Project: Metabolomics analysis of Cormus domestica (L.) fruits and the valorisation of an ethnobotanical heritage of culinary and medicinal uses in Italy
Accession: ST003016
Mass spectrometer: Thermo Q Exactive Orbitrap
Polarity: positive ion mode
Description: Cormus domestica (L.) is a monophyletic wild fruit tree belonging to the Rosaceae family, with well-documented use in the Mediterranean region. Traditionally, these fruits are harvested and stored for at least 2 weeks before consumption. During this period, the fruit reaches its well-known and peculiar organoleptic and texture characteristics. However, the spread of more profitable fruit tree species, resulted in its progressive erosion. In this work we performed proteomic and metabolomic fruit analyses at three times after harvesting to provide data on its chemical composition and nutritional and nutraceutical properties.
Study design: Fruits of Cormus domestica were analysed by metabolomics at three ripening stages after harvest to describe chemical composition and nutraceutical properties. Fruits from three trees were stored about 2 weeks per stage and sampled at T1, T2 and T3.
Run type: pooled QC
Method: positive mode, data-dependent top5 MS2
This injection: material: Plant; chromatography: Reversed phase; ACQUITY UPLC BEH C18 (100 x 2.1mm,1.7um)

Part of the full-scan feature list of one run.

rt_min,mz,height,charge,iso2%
4.77,173.1535,4.3e6,-,-
4.77,373.1830,3.3e6,1,-
4.77,353.1568,3.2e6,1,-
4.77,183.0915,3.1e6,-,-
4.77,191.1640,3.0e6,-,-
4.77,237.1094,1.8e6,1,-
4.77,155.1429,1.4e6,-,-
4.77,137.1323,9.7e5,-,-
4.79,235.0939,2.5e6,-,-
4.79,127.0752,1.4e6,-,-
4.79,229.1044,1.4e6,-,-
4.79,195.1017,5.8e5,-,-
4.80,265.1045,2.9e6,-,-
4.80,181.0831,2.5e6,-,-
4.80,259.0706,1.6e6,-,-
4.80,211.0574,6.1e5,-,-
4.81,191.0677,4.5e6,-,-
4.81,306.1909,3.3e6,-,-
4.81,278.1597,3.0e6,-,-
4.81,232.1541,1.2e6,-,-
4.81,288.1804,1.1e6,-,-
4.81,204.1229,1.0e6,-,-
4.81,299.0890,1.0e6,-,-
4.81,260.1491,9.8e5,-,-
4.81,367.1725,5.7e5,-,-
4.83,269.1358,4.7e6,1,-
4.83,277.1045,3.0e6,-,-
4.83,109.0647,2.4e6,-,-
4.83,505.2252,9.1e5,-,-
4.83,475.1783,7.2e5,-,-
4.84,129.0521,4.9e6,-,-
4.84,345.1154,2.1e6,-,-
4.84,340.1600,1.4e6,-,-
4.84,293.1358,1.3e6,-,-
4.84,183.0623,9.2e5,-,-
4.84,231.0491,8.3e5,-,-
4.86,252.0864,1.0e6,-,-
4.87,221.0783,6.8e6,-,-
4.87,207.0990,6.6e6,1,-
4.87,167.1066,3.3e6,1,-
4.87,111.0803,3.2e6,-,-
4.87,227.0887,3.1e6,-,-
4.87,244.1542,2.9e6,-,-
4.87,279.1202,2.8e6,-,-
4.87,125.0960,2.7e6,-,-
4.87,230.1749,2.1e6,-,-
4.87,153.1272,1.9e6,-,-
4.87,297.1308,1.8e6,-,-
4.87,302.1961,1.0e6,-,-
4.87,417.2092,7.3e5,-,-
4.87,173.0810,6.1e5,-,-
4.88,139.0752,4.4e6,1,-
4.88,274.2012,4.1e6,-,-
4.88,211.1315,3.8e6,-,-
4.88,285.1307,3.0e6,1,-
4.88,246.1698,2.3e6,-,-
4.88,143.0337,1.9e6,-,-
4.88,135.1167,1.3e6,-,-
4.88,229.1434,1.2e6,-,-
4.88,167.0704,1.1e6,-,-
4.88,147.1167,1.1e6,-,-
4.88,229.0858,1.0e6,-,-
4.88,193.1224,8.3e5,-,-
4.88,201.1122,7.2e5,-,-
4.88,199.0963,7.1e5,-,-
4.88,255.0837,5.7e5,-,-
4.90,249.1095,3.9e6,-,-
4.90,239.0887,3.4e6,1,-
4.90,223.0938,3.2e6,-,-
4.90,373.1831,2.3e6,-,-
4.90,155.1065,1.5e6,-,-
4.90,305.0655,1.4e6,-,-
4.90,217.1068,1.2e6,-,-
4.90,116.1069,1.2e6,-,-
4.90,257.1720,1.2e6,-,-
4.90,297.1671,9.5e5,-,-
4.91,211.0936,2.3e6,-,-
4.91,199.1304,6.9e5,-,-
4.92,251.0888,5.5e6,-,-
4.92,253.1408,3.3e6,-,-
4.92,432.2800,3.3e6,-,-
4.92,253.1044,2.2e6,-,-
4.92,229.1070,1.8e6,-,-
4.92,283.1516,8.7e5,-,-
4.92,273.1305,5.5e5,-,-
4.94,437.2354,4.6e6,-,-
4.94,246.1334,2.4e6,-,-
4.94,209.1534,7.6e5,-,-
4.94,130.9650,7.3e5,-,-
4.94,263.1251,5.9e5,-,-
4.95,491.2095,3.3e6,-,-
4.95,311.1939,1.9e6,-,-
4.95,265.0229,1.8e6,-,-
4.95,465.1940,1.4e6,-,-
4.95,260.2331,1.4e6,-,-
4.95,469.2276,1.3e6,-,-
4.95,460.2385,1.1e6,-,-
4.95,411.1624,1.1e6,-,-
4.95,227.0885,1.0e6,-,-
4.95,288.9894,7.0e5,-,-
4.96,114.0912,5.2e6,-,-
4.96,353.1568,1.3e6,-,-
4.96,253.1311,8.5e5,-,-
4.96,235.1902,6.4e5,-,-
4.98,251.1251,5.1e6,-,-
4.98,294.1910,4.6e6,-,-
4.98,211.1328,2.3e6,-,-
4.98,197.1173,2.0e6,-,-
4.98,287.0890,1.3e6,-,-
4.98,274.2011,1.3e6,-,-
4.98,181.1221,1.2e6,-,-
4.98,266.1596,1.0e6,-,-
4.98,291.1198,1.0e6,-,-
4.98,179.1066,9.5e5,-,-
4.98,165.0911,9.1e5,-,-
4.98,219.0988,7.1e5,-,-
4.98,231.1225,5.5e5,-,-
4.99,188.1279,3.8e6,-,-
4.99,277.1045,2.5e6,-,-
4.99,255.1220,1.8e6,-,-
4.99,202.1436,1.2e6,-,-
4.99,142.1225,1.2e6,-,-
4.99,593.2199,1.2e6,-,-
4.99,415.1935,1.1e6,-,-
4.99,467.1431,7.9e5,-,-
4.99,300.1802,7.1e5,-,-
4.99,191.1640,5.7e5,-,-
5.01,400.2175,5.4e6,1,-
5.01,274.1647,3.8e6,1,-
5.01,375.1987,2.1e6,-,-
5.01,127.0752,1.8e6,-,-
5.01,209.0780,1.5e6,-,-
5.01,187.0964,1.3e6,-,-
5.01,221.1142,8.0e5,-,-
5.01,149.0596,6.3e5,-,-
5.02,302.1960,3.0e6,1,-
5.02,163.0388,1.9e6,-,-
5.02,597.1424,1.6e6,-,-
5.02,195.0652,1.3e6,-,-
5.02,257.1381,1.3e6,-,-
5.02,131.0337,1.1e6,-,-
5.02,130.0648,7.8e5,-,-
5.02,273.0867,7.5e5,-,-
5.03,207.1377,1.7e6,-,-
5.03,111.1167,1.5e6,-,-
5.03,273.0756,1.2e6,-,-
5.05,313.1619,6.5e6,1,-
5.05,366.2119,4.0e6,-,-
5.05,133.1010,1.7e6,-,-
5.05,558.2542,7.7e5,-,-
5.06,251.1251,5.7e6,-,-
5.06,285.1307,5.4e6,1,-
5.06,563.2095,5.0e6,1,-
5.06,126.9813,2.7e6,-,-
5.06,307.1150,1.6e6,-,-
5.06,211.1326,1.4e6,-,-
5.06,274.2010,1.4e6,-,-
5.06,331.1536,1.2e6,-,-
5.06,308.2065,7.5e5,-,-
5.06,267.1678,7.2e5,-,-
5.06,302.1597,5.8e5,-,-
5.07,435.1282,1.8e6,1,-
5.07,123.0439,8.4e5,-,-
5.07,299.1465,8.2e5,-,-
5.07,247.1302,6.9e5,-,-
5.09,438.0850,1.1e6,-,-
5.09,213.0729,9.0e5,-,-
5.09,303.0386,6.8e5,-,-
5.09,198.1275,5.8e5,-,-
5.10,264.1440,4.7e6,1,-
5.10,265.1044,2.4e6,1,-
5.10,299.1827,1.7e6,-,-
5.10,257.0419,1.3e6,-,-
5.10,455.1310,1.3e6,-,-
5.10,593.2201,1.1e6,-,-
5.12,213.1458,4.8e6,-,-
5.12,173.1534,3.3e6,-,-
5.12,357.1517,1.3e6,-,-
5.12,331.1725,1.1e6,-,-
5.12,219.1004,1.1e6,-,-
5.12,191.1640,6.4e5,-,-
5.13,283.1515,4.3e6,1,-
5.13,341.1569,4.2e6,1,-
5.13,279.1202,3.1e6,1,-
5.13,575.2096,2.2e6,-,-
5.13,355.1725,1.2e6,-,-
5.13,155.1428,1.1e6,-,-
5.13,274.1647,1.1e6,-,-
5.13,146.0599,9.8e5,-,-
5.13,336.2014,8.4e5,-,-
5.13,306.2273,6.7e5,-,-
5.14,278.2113,3.8e6,-,-
5.14,405.1728,2.3e6,-,-
5.14,379.0997,1.8e6,-,-
5.14,374.1441,1.8e6,-,-
5.14,137.0959,1.5e6,-,-
5.14,253.1407,1.2e6,-,-
5.14,400.2174,1.1e6,-,-
5.16,481.2616,3.3e6,-,-
5.16,218.1385,3.0e6,-,-
